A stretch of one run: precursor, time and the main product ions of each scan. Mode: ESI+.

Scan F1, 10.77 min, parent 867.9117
* 226.952	14
* 441.297	100
* 442.300	12
* 444.301	5
* 450.359	6
* 453.297	32
* 454.298	9
* 455.312	95
* 455.371	7
* 455.511	6
* 456.304	7
* 533.250	7
* 583.254	6
* 587.225	5
* 592.274	9
* 593.276	21
* 594.276	5
* 865.629	6

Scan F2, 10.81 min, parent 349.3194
* 108.049	38
* 158.083	41
* 208.217	41
* 221.001	50
* 236.934	46
* 261.838	59
* 265.965	34
* 287.027	43
* 287.273	35
* 304.265	53
* 307.225	66
* 307.259	80
* 308.256	67
* 347.146	75
* 347.212	28
* 347.247	100

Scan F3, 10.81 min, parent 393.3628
* 158.957	59
* 164.045	48
* 167.030	53
* 189.084	42
* 226.948	59
* 260.873	42
* 311.130	67
* 329.236	49
* 345.209	50
* 349.280	48
* 372.943	56
* 374.458	53
* 391.179	59
* 391.229	52
* 391.309	100

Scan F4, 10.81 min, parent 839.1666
* 226.951	100
* 294.937	9
* 352.893	9
* 362.924	22
* 363.191	19
* 364.925	9
* 430.916	27
* 441.290	10
* 455.315	10
* 498.909	9
* 503.245	8
* 515.393	8
* 566.889	18
* 702.864	16
* 835.587	12
* 836.592	16
* 837.558	12
* 837.601	13

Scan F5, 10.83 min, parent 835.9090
* 158.961	14
* 226.950	100
* 265.966	14
* 269.115	10
* 362.927	30
* 363.193	11
* 398.277	9
* 430.914	12
* 432.952	10
* 441.296	18
* 533.396	19
* 566.891	17
* 634.875	9
* 635.893	10
* 665.415	10
* 702.855	26
* 831.681	11
* 833.474	11

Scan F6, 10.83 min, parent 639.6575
* 130.030	91
* 136.112	55
* 202.769	59
* 223.132	55
* 226.951	100
* 239.166	54
* 240.173	66
* 243.173	66
* 265.971	56
* 280.224	55
* 281.144	58
* 330.233	64
* 391.193	63
* 431.910	58
* 441.300	74
* 484.965	58
* 569.329	61
* 636.882	78

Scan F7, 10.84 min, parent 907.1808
* 226.951	52
* 430.912	14
* 441.295	100
* 442.307	21
* 471.291	14
* 472.354	15
* 498.900	15
* 516.255	14
* 566.885	28
* 575.268	25
* 576.260	14
* 634.874	23
* 661.306	23
* 662.308	15
* 770.853	24
* 903.567	29
* 904.560	23
* 904.632	14

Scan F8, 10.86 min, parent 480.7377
* 441.297	100
* 442.302	24
* 443.306	7

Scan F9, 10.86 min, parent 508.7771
* 97.079	7
* 142.058	8
* 158.966	7
* 172.114	14
* 178.119	8
* 184.893	7
* 238.923	8
* 256.267	9
* 284.297	12
* 317.135	9
* 346.243	7
* 441.294	100
* 442.293	13
* 442.328	6
* 469.897	7
* 492.548	14
* 500.201	10
* 506.439	8

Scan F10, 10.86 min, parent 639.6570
* 155.034	70
* 178.111	61
* 200.949	100
* 282.314	59
* 333.281	80
* 357.205	80
* 361.172	64
* 385.208	72
* 430.906	63
* 440.328	65
* 441.299	69
* 455.302	59
* 504.316	56
* 552.886	57
* 568.272	58
* 569.310	58
* 569.862	85
* 637.963	64

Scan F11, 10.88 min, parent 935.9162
* 226.951	46
* 448.223	16
* 449.223	16
* 455.306	25
* 493.272	19
* 503.244	55
* 504.254	30
* 534.261	38
* 535.267	38
* 551.232	19
* 552.237	33
* 553.238	16
* 579.262	100
* 580.261	49
* 638.271	33
* 639.279	26
* 668.282	20
* 867.531	18

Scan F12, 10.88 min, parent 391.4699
* 137.096	24
* 149.020	47
* 158.966	33
* 184.887	28
* 209.077	24
* 311.092	23
* 320.141	27
* 320.864	23
* 321.156	24
* 349.136	21
* 349.188	23
* 349.277	26
* 359.205	39
* 374.238	22
* 375.245	21
* 381.336	23
* 389.183	64
* 389.252	100

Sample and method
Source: Cyanobacteria
Mass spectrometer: maXis
Study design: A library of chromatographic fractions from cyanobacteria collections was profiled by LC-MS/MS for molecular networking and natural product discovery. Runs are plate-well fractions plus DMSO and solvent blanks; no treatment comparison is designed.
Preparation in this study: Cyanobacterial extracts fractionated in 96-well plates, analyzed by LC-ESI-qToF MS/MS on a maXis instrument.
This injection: method: LC-ESI-qToF MS/MS, maXis
Dataset: Cyanobacteria
